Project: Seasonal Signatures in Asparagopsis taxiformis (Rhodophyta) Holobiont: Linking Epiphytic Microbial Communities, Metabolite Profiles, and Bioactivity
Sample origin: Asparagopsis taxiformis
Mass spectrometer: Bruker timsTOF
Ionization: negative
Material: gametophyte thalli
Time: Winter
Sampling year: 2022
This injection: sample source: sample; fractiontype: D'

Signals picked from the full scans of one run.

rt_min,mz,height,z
3.63,288.888,1.4e3,-
3.64,247.930,1.3e3,-
3.66,194.876,6.3e3,-
3.66,250.754,1.3e3,-
3.73,527.614,1.7e3,-
3.78,294.905,1.4e3,-
3.78,116.951,1.2e3,-
3.78,121.030,1.1e3,-
3.80,518.592,1.3e3,-
3.84,142.917,1.4e3,-
3.85,547.622,4.8e3,-
3.85,525.616,2.3e3,-
3.85,334.897,1.6e3,-
3.87,294.844,1.5e3,-
3.91,541.629,5.3e3,-
3.91,120.910,3.1e3,-
3.91,589.615,2.3e3,-
3.96,118.912,2.8e3,-
3.96,275.824,2.4e3,-
3.96,372.823,1.6e3,-
3.96,278.813,1.4e3,-
3.96,292.846,1.3e3,-
3.98,593.610,2.4e3,-
3.98,140.919,1.3e3,-
4.01,931.371,1.3e3,-
4.03,929.374,1.4e3,-
4.07,260.842,1.3e3,-
4.10,422.715,1.3e3,-
4.12,278.808,2.0e3,-
4.17,240.823,7.2e3,-
4.17,236.829,6.3e3,-
4.17,374.729,1.4e3,-
4.19,242.820,2.4e3,-
4.19,139.113,2.0e3,-
4.21,374.688,2.0e3,-
4.21,420.717,2.0e3,-
4.21,372.690,1.5e3,-
4.21,886.350,1.2e3,-
4.21,372.732,1.2e3,-
4.26,442.659,2.0e3,-
4.26,884.352,1.5e3,-
4.26,350.752,1.4e3,-
4.26,544.592,1.2e3,-
4.28,420.188,2.6e3,-
4.28,164.899,1.4e3,-
4.28,548.590,1.1e3,-
4.30,210.888,3.2e3,-
4.30,494.742,3.0e3,-
4.30,546.591,1.7e3,-
4.32,496.740,1.7e3,-
4.34,476.730,2.1e3,-
4.34,492.743,1.9e3,-
4.35,614.562,2.9e3,-
4.35,930.341,2.8e3,-
4.35,566.575,2.8e3,-
4.35,596.575,1.5e3,-
4.37,568.573,3.8e3,-
4.37,616.559,2.6e3,-
4.37,418.760,2.2e3,-
4.39,526.667,6.2e3,-
4.39,932.338,3.5e3,-
4.39,420.759,2.4e3,-
4.41,592.579,3.5e3,-
4.41,594.577,3.1e3,-
4.41,467.668,2.7e3,-
4.41,590.582,1.5e3,-
4.41,572.570,1.4e3,-
4.43,934.336,2.7e3,-
4.43,570.572,2.4e3,-
4.43,524.669,2.3e3,-
4.43,928.342,1.3e3,-
4.46,444.657,2.2e3,-
4.48,162.901,1.6e3,-
4.48,202.975,1.4e3,-
4.50,352.849,2.0e3,-
4.50,319.839,1.9e3,-
4.50,810.438,1.8e3,-
4.50,802.445,1.7e3,-
4.51,804.443,4.7e3,-
4.51,286.771,4.7e3,-
4.51,508.589,2.3e3,-
4.53,806.442,5.4e3,-
4.53,808.439,4.3e3,-
4.53,510.587,2.3e3,-
4.53,512.654,2.1e3,-
4.55,496.756,1.8e3,-
4.55,432.775,1.2e3,-
4.57,280.778,5.8e3,-
4.57,478.661,3.2e3,-
4.57,266.830,2.2e3,-
4.57,514.652,1.7e3,-
4.58,476.663,4.7e3,-
4.58,268.828,3.7e3,-
4.58,474.666,3.2e3,-
4.58,270.826,1.8e3,-
4.58,466.780,1.4e3,-
4.58,524.786,1.3e3,-
4.60,248.923,2.9e3,-
4.60,406.760,2.4e3,-
4.60,408.757,2.0e3,-
4.60,510.658,1.5e3,-
4.62,316.795,2.8e3,-
4.62,366.829,1.5e3,-
4.62,294.905,1.3e3,-
4.62,404.761,1.3e3,-
4.64,314.797,1.9e3,-
4.66,318.793,2.0e3,-
4.66,272.805,1.4e3,-
4.66,468.779,1.4e3,-
4.66,526.784,1.2e3,-
4.68,586.666,1.5e3,-
4.68,758.519,1.4e3,-
4.70,366.729,2.8e3,-
4.70,464.747,1.8e3,-
4.70,756.518,1.3e3,-
4.72,304.831,7.3e3,-
4.72,302.833,3.9e3,-
4.72,344.844,3.5e3,-
4.72,364.731,2.8e3,-
4.72,120.022,2.7e3,-
4.72,143.108,2.2e3,-
4.72,328.831,2.0e3,-
4.72,450.768,1.9e3,-
4.72,380.744,1.8e3,-
4.72,466.746,1.7e3,-
4.72,350.834,1.5e3,-
4.74,346.842,6.1e3,-
4.74,306.828,4.3e3,-
4.74,436.753,3.9e3,-
4.74,348.839,3.6e3,-
4.74,308.824,2.3e3,-
4.74,378.746,1.8e3,-
4.77,434.754,4.4e3,-
4.77,151.040,2.8e3,-
4.77,420.775,2.4e3,-
4.77,422.773,2.3e3,-
4.77,392.763,2.0e3,-
4.77,438.750,1.6e3,-
4.79,390.747,4.1e3,-
4.79,230.912,3.1e3,-
4.79,228.914,2.9e3,-
4.79,124.988,2.8e3,-
4.79,390.765,2.2e3,-
4.79,260.841,1.4e3,-
4.79,576.590,1.4e3,-
4.79,550.663,1.3e3,-
4.81,472.671,6.5e3,-
4.81,242.176,5.9e3,-
4.81,316.814,5.4e3,-
4.81,314.816,5.3e3,-
4.81,388.748,4.3e3,-
4.81,540.680,1.7e3,-
4.81,308.840,1.4e3,-
4.81,404.746,1.3e3,-
4.81,322.805,1.3e3,-
4.81,310.821,1.2e3,-
4.83,469.687,2.4e3,-
4.83,386.749,2.2e3,-
4.83,392.745,2.0e3,-
4.83,471.685,2.0e3,-
4.83,420.759,1.9e3,-
4.83,648.564,1.6e3,-
4.83,318.847,1.6e3,-
4.83,578.590,1.5e3,-
4.83,538.682,1.4e3,-
4.85,589.615,3.2e3,-
4.85,467.690,1.9e3,-
4.85,426.750,1.8e3,-
4.85,184.883,1.6e3,-
4.85,396.739,1.6e3,-
4.85,344.781,1.5e3,-
4.85,637.601,1.2e3,-
4.85,312.836,1.2e3,-
4.88,591.613,4.5e3,-
4.88,410.855,4.0e3,-
4.88,408.857,1.9e3,-
4.88,494.758,1.5e3,-
4.88,394.757,1.3e3,-
4.90,116.893,5.6e3,-
4.90,412.852,1.9e3,-
4.90,516.662,1.7e3,-
4.92,332.719,8.6e3,-
4.92,114.896,4.5e3,-
4.92,346.779,1.7e3,-
4.92,496.688,1.5e3,-
4.94,593.610,3.5e3,-
4.94,374.752,3.3e3,-
4.94,342.901,2.4e3,-
4.94,344.899,1.4e3,-
4.96,372.754,3.3e3,-
4.96,412.685,2.7e3,-
4.96,536.664,1.4e3,-
4.98,556.675,5.3e3,-
4.98,572.687,4.3e3,-
4.98,394.824,3.5e3,-
4.98,476.748,3.1e3,-
4.98,474.750,2.9e3,-
4.98,396.821,2.5e3,-
4.98,644.685,1.9e3,-
4.98,576.682,1.6e3,-
